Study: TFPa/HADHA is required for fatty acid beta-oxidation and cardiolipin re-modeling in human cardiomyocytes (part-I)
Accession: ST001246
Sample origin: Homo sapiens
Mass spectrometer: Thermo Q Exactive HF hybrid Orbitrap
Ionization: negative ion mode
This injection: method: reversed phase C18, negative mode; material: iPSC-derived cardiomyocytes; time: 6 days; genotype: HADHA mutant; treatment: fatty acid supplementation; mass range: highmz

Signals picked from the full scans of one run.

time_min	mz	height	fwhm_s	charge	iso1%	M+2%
12.52	1374.3951	3.1e4	4	1	88	35
12.52	1388.4124	2.9e4	4	1	74	-
12.52	1357.3997	2.7e4	6	1	70	45
12.52	1783.9457	2.1e4	8	-	-	-
12.52	1345.3805	2.0e4	5	-	-	-
12.52	1574.6888	1.8e4	4	-	-	-
12.52	1282.3812	1.8e4	4	1	64	-
12.52	1533.6449	1.7e4	6	-	-	-
12.52	1343.3870	4.0e4	4	-	-	-
12.53	1438.4844	4.8e4	5	-	-	-
12.53	1411.4537	4.6e4	6	-	-	-
12.53	1424.4665	4.0e4	4	-	-	-
12.53	1344.3817	3.3e4	5	-	-	-
12.53	1546.2613	2.0e4	2	-	-	-
12.53	1423.4987	1.7e4	3	-	-	-
12.54	1370.4108	5.2e4	6	1	88	65
12.54	1422.4966	1.7e4	4	-	-	-
12.55	1439.4873	5.6e4	5	-	-	-
12.55	1384.4264	4.7e4	5	1	82	62
12.55	1452.4973	4.1e4	5	1	108	-
12.55	1425.4667	3.6e4	5	-	-	-
12.55	1416.4425	3.0e4	4	-	-	-
12.55	1399.4460	2.8e4	6	-	-	-
12.55	1402.4254	2.1e4	4	1	100	-
12.55	1575.6930	1.9e4	5	-	-	-
12.55	1337.4505	5.2e4	4	1	41	-
12.55	1430.4606	2.6e4	4	-	-	-
12.55	1417.4442	2.4e4	4	-	-	-
12.57	1466.5156	3.5e4	4	1	106	-
12.57	1796.9589	2.6e4	9	-	-	-
12.57	1426.4714	3.8e4	5	1	93	77
12.57	1458.4903	2.6e4	4	-	-	-
12.57	1431.4617	2.3e4	4	-	-	-
12.57	1352.4672	2.0e4	4	-	-	-
12.57	1480.5327	5.0e4	4	1	110	73
12.57	1440.4898	3.8e4	6	1	65	43
12.57	1810.9735	2.9e4	7	1	143	104
12.57	1464.5421	1.7e4	4	1	94	-
12.57	1412.4584	4.6e4	5	1	90	65
12.57	1797.9610	4.2e4	7	1	64	29
